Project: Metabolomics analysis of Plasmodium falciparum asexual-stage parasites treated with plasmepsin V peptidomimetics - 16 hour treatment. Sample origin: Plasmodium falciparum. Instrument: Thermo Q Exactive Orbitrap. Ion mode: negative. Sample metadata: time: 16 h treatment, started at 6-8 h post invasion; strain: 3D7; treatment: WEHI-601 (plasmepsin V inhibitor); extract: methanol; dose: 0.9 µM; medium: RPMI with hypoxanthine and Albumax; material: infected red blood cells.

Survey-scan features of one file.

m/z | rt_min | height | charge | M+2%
113.036 | 15.17 | 4.4e5 | 1 | -
606.074 | 15.21 | 2.9e5 | 1 | -
124.007 | 15.25 | 2.8e5 | - | -
241.093 | 15.26 | 3.4e5 | - | -
95.986 | 15.28 | 1.2e6 | 1 | -
426.022 | 15.28 | 9.6e5 | 1 | -
261.038 | 15.31 | 9.8e5 | 1 | 2
214.049 | 15.31 | 2.9e5 | - | -
259.022 | 15.33 | 1.6e6 | 1 | -
206.947 | 15.44 | 3.5e5 | - | -
96.970 | 15.46 | 5.0e5 | - | -
168.991 | 15.47 | 8.1e5 | 1 | -
536.730 | 15.47 | 6.2e5 | - | -
336.818 | 15.49 | 2.7e6 | 1 | -
162.948 | 15.49 | 9.8e5 | - | -
104.035 | 15.49 | 7.3e5 | - | -
229.083 | 15.49 | 3.8e5 | 1 | -
636.688 | 15.52 | 3.9e5 | - | -
574.686 | 15.52 | 3.0e5 | - | -
294.826 | 15.54 | 3.7e5 | - | -
677.499 | 15.55 | 8.7e5 | - | -
360.862 | 15.55 | 3.0e5 | - | -
154.916 | 15.57 | 4.7e6 | 1 | 16
147.030 | 15.57 | 2.9e6 | 1 | -
95.986 | 15.57 | 1.2e6 | 1 | 9
116.960 | 15.58 | 1.6e7 | 1 | 1
298.862 | 15.58 | 1.5e6 | - | -
129.019 | 15.58 | 3.7e5 | - | -
174.089 | 15.58 | 3.6e5 | - | -
300.859 | 15.58 | 3.4e5 | - | -
160.950 | 15.60 | 1.3e7 | - | -
430.740 | 15.60 | 4.0e5 | - | -
260.906 | 15.62 | 1.7e6 | - | -
512.685 | 15.62 | 4.2e5 | 1 | 51
254.873 | 15.63 | 5.4e5 | - | -
376.771 | 15.63 | 4.1e5 | - | -
236.861 | 15.65 | 9.6e6 | - | -
104.035 | 15.65 | 1.9e6 | 1 | 1
118.958 | 15.65 | 1.2e6 | - | -
262.903 | 15.65 | 2.9e5 | - | -
238.859 | 15.66 | 2.2e6 | - | -
292.828 | 15.66 | 1.3e6 | - | -
374.773 | 15.66 | 1.0e6 | - | -
398.818 | 15.66 | 9.1e5 | - | -
338.816 | 15.66 | 8.2e5 | - | -
172.926 | 15.66 | 5.9e5 | - | -
438.772 | 15.66 | 5.6e5 | 1 | 16
203.992 | 15.66 | 4.2e5 | - | -
400.816 | 15.66 | 3.1e5 | - | -
139.976 | 15.68 | 1.1e6 | - | -
161.953 | 15.68 | 3.5e5 | - | -
498.774 | 15.68 | 2.8e5 | - | -
198.905 | 15.70 | 4.1e6 | - | -
216.916 | 15.70 | 1.6e6 | - | -
474.729 | 15.70 | 4.4e5 | - | -
674.644 | 15.73 | 3.6e5 | 1 | -
200.903 | 15.74 | 6.0e5 | - | -
436.774 | 15.76 | 1.4e6 | - | -
116.956 | 15.78 | 2.9e5 | - | -
96.970 | 15.86 | 1.4e6 | - | -
678.502 | 15.92 | 3.4e5 | - | -
410.748 | 15.94 | 2.8e5 | - | -
95.986 | 15.97 | 1.1e6 | - | -
372.794 | 15.97 | 8.0e5 | 1 | 25
259.022 | 15.97 | 4.7e5 | - | -
234.882 | 15.99 | 8.5e5 | - | -
274.836 | 15.99 | 5.7e5 | - | -
328.804 | 15.99 | 4.7e5 | - | -
408.770 | 15.99 | 3.7e5 | - | -
472.750 | 15.99 | 3.4e5 | - | -
272.838 | 16.00 | 2.6e6 | - | -
226.165 | 16.00 | 4.6e5 | - | -
96.970 | 16.02 | 8.3e6 | - | -
196.926 | 16.02 | 3.0e6 | 1 | 8
134.926 | 16.02 | 2.2e6 | - | -
232.902 | 16.02 | 1.9e6 | - | -
194.947 | 16.02 | 1.7e6 | - | -
252.848 | 16.02 | 1.2e6 | - | -
152.936 | 16.02 | 1.0e6 | - | -
192.890 | 16.02 | 5.0e5 | - | -
368.835 | 16.02 | 3.4e5 | - | -
190.892 | 16.04 | 3.4e6 | - | -
308.814 | 16.04 | 9.9e5 | - | -
176.936 | 16.04 | 7.1e5 | - | -
330.880 | 16.04 | 3.7e5 | - | -
406.791 | 16.04 | 3.0e5 | - | -
225.161 | 16.07 | 3.2e6 | - | -
94.981 | 16.13 | 3.7e5 | - | -
95.986 | 16.16 | 9.1e5 | - | -
145.014 | 16.16 | 7.7e5 | 1 | -
289.033 | 16.21 | 4.9e5 | 1 | -
133.014 | 16.49 | 8.7e6 | 1 | 1
115.004 | 16.49 | 4.6e5 | - | -
565.049 | 16.64 | 8.3e5 | 1 | 6
96.970 | 16.84 | 7.6e5 | - | -
259.023 | 16.95 | 8.2e5 | 1 | -
179.056 | 17.02 | 2.2e6 | 1 | -
96.970 | 17.20 | 6.3e5 | - | -
220.887 | 17.20 | 3.1e5 | - | -
96.970 | 17.29 | 6.3e5 | - | -
175.036 | 17.29 | 3.1e5 | 1 | -
338.067 | 17.34 | 1.1e6 | 1 | 5
649.101 | 17.40 | 5.9e5 | 1 | 20
305.069 | 17.40 | 5.4e5 | 2 | -
611.146 | 17.42 | 3.3e6 | 1 | 13
514.329 | 17.45 | 9.3e5 | - | -
487.306 | 17.45 | 5.0e5 | - | -
184.986 | 17.50 | 1.0e6 | - | -
96.970 | 17.57 | 6.5e5 | - | -
172.917 | 17.68 | 3.9e5 | - | -
96.970 | 17.79 | 6.1e5 | - | -
94.981 | 17.79 | 3.0e5 | - | -
96.970 | 17.89 | 5.8e5 | - | -
96.970 | 17.94 | 5.7e5 | - | -
166.975 | 18.17 | 5.0e5 | - | -
96.960 | 18.21 | 4.6e5 | - | -
96.960 | 18.41 | 1.1e6 | - | -
290.968 | 18.51 | 5.5e5 | 1 | -
96.960 | 18.52 | 1.8e6 | - | -
354.062 | 18.56 | 3.9e6 | 1 | 4
549.296 | 18.56 | 1.8e6 | 1 | 9
149.009 | 18.56 | 3.9e5 | - | -
96.960 | 18.59 | 2.1e6 | - | -
96.970 | 18.59 | 4.1e5 | - | -
194.937 | 18.62 | 3.7e5 | - | -
194.928 | 18.64 | 2.9e6 | - | -
96.960 | 18.66 | 2.3e6 | - | -
88.988 | 18.66 | 4.2e5 | - | -
216.909 | 18.67 | 6.4e5 | - | -
152.918 | 18.71 | 4.8e5 | - | -
118.942 | 18.71 | 3.9e5 | - | -
232.884 | 18.71 | 3.6e5 | - | -
96.970 | 18.91 | 4.1e5 | - | -
90.971 | 19.01 | 3.0e5 | - | -
96.970 | 19.04 | 3.7e5 | - | -
514.328 | 19.38 | 4.8e5 | 1 | -
487.306 | 19.38 | 2.9e5 | 1 | 32
96.970 | 19.63 | 3.4e5 | - | -
90.971 | 19.73 | 3.6e5 | - | -
96.970 | 19.80 | 3.0e5 | - | -
152.927 | 20.14 | 3.5e5 | - | -
90.971 | 20.15 | 4.1e5 | - | -
90.971 | 20.47 | 4.4e5 | - | -
90.971 | 20.62 | 4.5e5 | - | -
90.971 | 20.76 | 5.0e5 | - | -
90.971 | 21.05 | 4.7e5 | - | -
90.971 | 21.16 | 4.9e5 | - | -
90.971 | 21.52 | 4.9e5 | - | -
90.971 | 21.61 | 5.0e5 | - | -
90.971 | 21.87 | 5.0e5 | - | -
318.858 | 21.94 | 3.1e5 | - | -
131.083 | 22.04 | 3.6e5 | 1 | 1
205.051 | 22.04 | 3.3e5 | 1 | -
238.892 | 22.09 | 1.4e6 | - | -
90.971 | 22.14 | 4.7e5 | - | -
90.971 | 22.30 | 5.1e5 | - | -
145.098 | 22.64 | 3.0e5 | 1 | -
90.971 | 22.66 | 4.7e5 | - | -
90.971 | 22.79 | 4.8e5 | - | -
90.971 | 23.10 | 5.0e5 | - | -
90.971 | 23.29 | 4.9e5 | - | -
173.105 | 24.08 | 1.9e6 | 1 | -
229.062 | 24.08 | 3.8e5 | 1 | -
90.971 | 25.58 | 5.9e5 | - | -
90.971 | 26.01 | 6.2e5 | - | -
90.971 | 26.23 | 6.3e5 | - | -
190.919 | 26.57 | 4.7e5 | - | -
164.940 | 26.57 | 3.7e5 | - | -
90.971 | 26.59 | 6.6e5 | - | -
90.971 | 26.90 | 6.6e5 | - | -
256.891 | 27.14 | 4.0e5 | - | -
156.943 | 27.23 | 8.1e5 | 1 | -
222.915 | 27.28 | 6.2e5 | - | -
262.907 | 27.30 | 3.0e5 | - | -
288.887 | 27.33 | 3.3e5 | 1 | 4
328.879 | 27.35 | 4.0e5 | 1 | -
100.986 | 27.37 | 9.8e5 | - | -
394.851 | 27.37 | 3.6e5 | 1 | -
291.895 | 27.37 | 3.0e5 | 1 | 4
261.137 | 27.64 | 5.6e5 | - | -
277.145 | 27.66 | 8.3e5 | 1 | -
207.139 | 27.66 | 5.6e5 | 1 | -
94.981 | 27.71 | 1.1e6 | - | -
166.054 | 27.74 | 1.3e6 | - | -
100.986 | 27.75 | 2.2e6 | 1 | -
288.156 | 27.75 | 5.4e5 | 1 | -
224.166 | 27.84 | 4.5e5 | - | -
182.010 | 27.84 | 3.9e5 | - | -
235.170 | 27.86 | 3.7e5 | - | -
225.161 | 27.92 | 3.7e7 | 1 | 1
312.172 | 27.92 | 6.0e5 | - | -
381.203 | 27.92 | 2.9e5 | - | -
339.200 | 27.95 | 1.3e6 | 1 | -
451.329 | 27.97 | 4.3e7 | 1 | 5
487.306 | 27.97 | 3.6e6 | 1 | 32
473.311 | 27.97 | 2.6e6 | 1 | 5
199.170 | 27.97 | 3.4e5 | - | -
535.312 | 27.98 | 1.2e6 | 1 | -
250.145 | 27.98 | 3.2e5 | - | -
579.277 | 27.98 | 2.8e5 | 1 | -
